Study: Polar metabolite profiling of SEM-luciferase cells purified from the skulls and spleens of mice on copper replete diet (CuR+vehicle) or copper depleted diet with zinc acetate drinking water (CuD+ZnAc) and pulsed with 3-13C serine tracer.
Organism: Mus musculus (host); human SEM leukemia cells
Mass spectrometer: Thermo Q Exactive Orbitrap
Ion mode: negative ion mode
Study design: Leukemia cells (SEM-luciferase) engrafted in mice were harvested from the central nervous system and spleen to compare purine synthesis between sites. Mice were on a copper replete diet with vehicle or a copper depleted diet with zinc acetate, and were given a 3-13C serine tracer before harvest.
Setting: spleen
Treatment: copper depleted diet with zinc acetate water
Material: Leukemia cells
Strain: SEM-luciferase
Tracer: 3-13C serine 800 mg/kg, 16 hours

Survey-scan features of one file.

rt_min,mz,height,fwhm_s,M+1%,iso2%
10.29,511.076,1.6e5,6,-,-
10.29,154.050,1.4e5,15,-,-
10.31,393.013,1.8e6,17,12,-
10.31,477.071,6.2e5,19,-,-
10.31,197.911,3.1e5,57,-,-
10.31,493.065,2.9e5,43,-,-
10.31,153.031,2.3e5,15,-,-
10.31,149.010,2.1e5,9,-,-
10.31,94.030,1.9e5,27,-,-
10.31,537.054,1.5e5,8,-,-
10.32,187.062,2.6e5,66,-,-
10.32,348.956,2.5e5,33,-,-
10.32,476.074,2.4e5,12,-,-
10.32,299.881,2.4e5,22,-,-
10.32,135.045,2.0e5,20,-,-
10.32,129.092,1.5e5,16,-,-
10.32,114.936,1.3e5,16,-,-
10.34,197.997,1.0e6,51,-,-
10.34,135.022,4.9e5,6,-,-
10.34,154.003,4.5e5,6,-,-
10.34,139.023,1.7e5,10,-,-
10.36,135.024,1.2e6,8,-,-
10.36,326.974,9.2e5,16,-,-
10.36,426.032,5.2e5,14,-,-
10.36,164.057,2.2e5,28,-,-
10.36,206.989,1.9e5,5,-,-
10.36,144.002,1.7e5,7,-,-
10.36,101.061,1.7e5,17,-,-
10.38,88.988,2.4e6,46,-,-
10.38,175.034,5.0e5,8,-,-
10.38,168.031,2.9e5,77,-,-
10.38,154.994,2.8e5,27,-,-
10.38,148.994,1.8e5,7,-,-
10.40,350.043,6.3e5,17,-,-
10.40,421.998,2.2e5,9,-,-
10.40,202.036,1.9e5,43,-,-
10.40,241.218,1.4e5,8,-,-
10.42,351.039,2.6e6,20,13,-
10.42,415.038,2.0e6,16,18,-
10.42,217.036,1.9e6,19,-,-
10.42,72.993,1.5e6,15,-,-
10.42,456.994,1.0e6,15,-,-
10.42,161.027,4.7e5,9,-,-
10.42,304.983,4.0e5,17,-,-
10.42,261.026,3.4e5,15,-,-
10.42,142.051,2.8e5,15,-,-
10.42,105.758,2.6e5,17,-,-
10.42,328.938,2.2e5,15,-,-
10.42,95.014,1.9e5,45,-,-
10.42,363.069,1.9e5,33,-,-
10.42,93.035,1.5e5,8,-,-
10.44,157.012,2.5e6,14,-,-
10.44,135.025,1.8e6,14,-,-
10.44,307.048,1.1e6,16,-,-
10.44,279.053,9.1e5,14,-,-
10.44,89.006,4.8e5,13,-,-
10.44,135.039,4.5e5,17,-,-
10.44,310.989,3.5e5,17,-,-
10.44,306.052,3.4e5,19,-,-
10.44,452.994,2.7e5,9,-,-
10.44,221.155,2.5e5,28,-,-
10.44,172.986,2.3e5,19,-,-
10.44,86.001,1.8e5,7,-,-
10.44,216.052,1.4e5,7,-,-
10.46,135.035,1.2e6,16,-,-
10.46,459.002,1.0e6,14,-,-
10.46,602.989,9.8e5,33,30,-
10.46,556.979,3.6e5,24,-,-
10.46,211.002,2.7e5,21,-,-
10.46,282.523,2.3e5,10,-,-
10.46,227.021,2.1e5,61,-,-
10.46,91.717,1.9e5,12,-,-
10.46,317.052,1.8e5,14,-,-
10.46,326.965,1.8e5,16,-,-
10.48,337.331,3.2e5,22,-,-
10.48,519.191,3.2e5,16,-,-
10.48,269.213,2.7e5,15,-,-
10.48,244.971,2.6e5,17,-,-
10.48,381.105,2.1e5,9,-,-
10.48,123.015,1.7e5,7,-,-
10.48,125.036,1.4e5,13,-,-
10.50,423.062,4.3e5,19,-,-
10.50,357.971,3.0e5,21,-,-
10.50,91.022,2.6e5,22,-,-
10.50,366.971,2.2e5,24,-,-
10.50,278.057,1.9e5,19,-,-
10.52,99.009,2.5e6,24,-,-
10.52,261.949,2.0e6,19,-,-
10.52,282.021,9.3e5,15,-,-
10.52,195.051,6.7e5,16,-,-
10.52,164.036,2.6e5,76,-,-
10.52,159.067,2.3e5,58,-,-
10.52,96.985,2.2e5,12,-,-
10.54,96.978,5.8e5,150,-,-
10.54,311.063,4.0e5,21,-,-
10.54,263.945,2.5e5,13,-,-
10.54,81.046,1.4e5,12,-,-
10.56,533.207,3.8e5,20,-,-
10.56,171.140,2.2e5,35,-,-
10.56,201.077,1.6e5,27,-,-
10.56,248.984,1.3e5,10,-,-
10.58,735.984,4.9e5,16,39,-
10.58,483.045,4.4e5,19,-,-
10.58,143.072,2.6e5,19,-,-
10.58,399.043,2.5e5,15,-,-
10.58,254.972,2.5e5,62,-,-
10.58,269.132,2.0e5,20,-,-
10.58,260.993,2.0e5,9,-,-
10.58,319.032,1.8e5,7,-,-
10.58,151.040,1.8e5,14,-,-
10.58,395.029,1.7e5,8,-,-
10.60,378.038,9.4e5,23,-,-
10.60,264.474,9.2e5,14,-,-
10.60,243.015,7.7e5,13,-,-
10.60,368.009,7.7e5,17,-,-
10.60,153.991,5.7e5,35,-,-
10.60,198.064,2.6e5,13,-,-
10.60,112.004,2.3e5,69,-,-
10.60,232.925,2.0e5,22,-,-
10.60,156.013,1.8e5,20,-,-
10.60,321.028,1.6e5,12,-,-
10.62,112.988,1.5e6,12,-,-
10.62,284.979,4.9e5,13,-,-
10.62,549.940,4.6e5,13,-,-
10.62,625.938,3.5e5,16,-,-
10.62,100.004,2.6e5,14,-,-
10.62,587.981,2.4e5,12,-,-
10.62,237.077,1.2e5,27,-,-
10.63,362.052,4.4e5,13,-,-
10.63,182.976,3.2e5,20,-,-
10.63,241.013,2.8e5,10,-,-
10.63,127.040,1.8e5,19,-,-
10.63,223.025,1.6e5,26,-,-
10.63,222.041,1.4e5,19,-,-
10.63,299.881,1.4e5,14,-,-
10.63,462.062,1.3e5,19,-,-
10.65,309.047,1.4e6,17,-,-
10.65,197.979,9.1e5,12,-,-
10.65,396.972,5.0e5,8,-,-
10.65,545.969,4.9e5,13,31,-
10.65,424.043,4.6e5,12,-,-
10.65,246.043,2.7e5,47,-,-
10.65,281.464,2.6e5,12,-,-
10.65,323.030,2.4e5,14,-,-
10.65,516.974,2.4e5,5,-,-
10.65,580.027,2.1e5,12,-,-
10.65,128.010,1.5e5,42,-,-
10.65,206.163,1.3e5,23,-,-
10.65,181.026,1.2e5,10,-,-
10.67,402.996,1.9e6,15,15,-
10.67,78.959,1.1e6,19,-,-
10.67,362.042,1.1e6,22,-,-
10.67,197.978,1.1e6,58,-,-
10.67,372.004,9.9e5,15,-,-
10.67,392.904,5.4e5,12,-,-
10.67,164.029,4.2e5,21,-,-
10.67,353.053,3.9e5,19,-,-
10.67,129.056,2.1e5,87,-,-
10.67,207.051,2.1e5,6,-,-
10.67,129.092,2.0e5,15,-,-
10.67,393.069,2.0e5,7,-,-
10.67,215.020,2.0e5,21,-,-
10.67,423.079,1.9e5,31,-,-
10.67,157.087,1.9e5,19,-,-
10.67,291.009,1.9e5,16,-,-
10.67,395.084,1.5e5,13,-,-
10.69,426.023,2.3e6,14,18,-
10.69,346.057,1.0e6,21,-,-
10.69,353.010,3.0e5,17,-,-
10.69,197.967,1.9e5,7,-,-
10.69,226.997,1.7e5,40,-,-
10.69,201.982,1.3e5,16,-,-
10.71,390.038,7.8e5,26,-,-
10.71,570.966,3.4e5,20,-,-
10.71,207.030,3.0e5,89,-,-
10.71,377.074,2.3e5,41,-,-
10.71,153.946,1.7e5,41,-,-
10.71,194.046,1.7e5,36,-,-
10.71,347.044,1.5e5,20,-,-
10.71,199.025,1.4e5,13,-,-
10.71,154.051,1.4e5,22,-,-
10.71,96.985,1.3e5,15,-,-
10.71,112.999,1.2e5,9,-,-
10.71,243.051,1.1e5,13,-,-
10.73,80.965,1.7e6,17,-,-
10.73,313.165,1.9e5,69,-,-
10.73,174.963,1.8e5,8,-,-
10.73,304.997,1.5e5,13,-,-
10.73,573.966,1.3e5,10,-,-
10.73,201.052,1.2e5,13,-,-
10.75,261.967,8.5e5,17,-,-
10.75,267.036,5.9e5,26,-,-
10.75,383.048,4.4e5,19,-,-
10.75,381.050,3.0e5,20,-,-
10.75,310.051,2.4e5,16,-,-
10.75,347.062,2.2e5,24,-,-
10.75,407.064,2.1e5,26,-,-
10.75,351.058,2.0e5,26,-,-
10.75,179.036,1.9e5,30,-,-
10.75,445.064,1.6e5,14,-,-
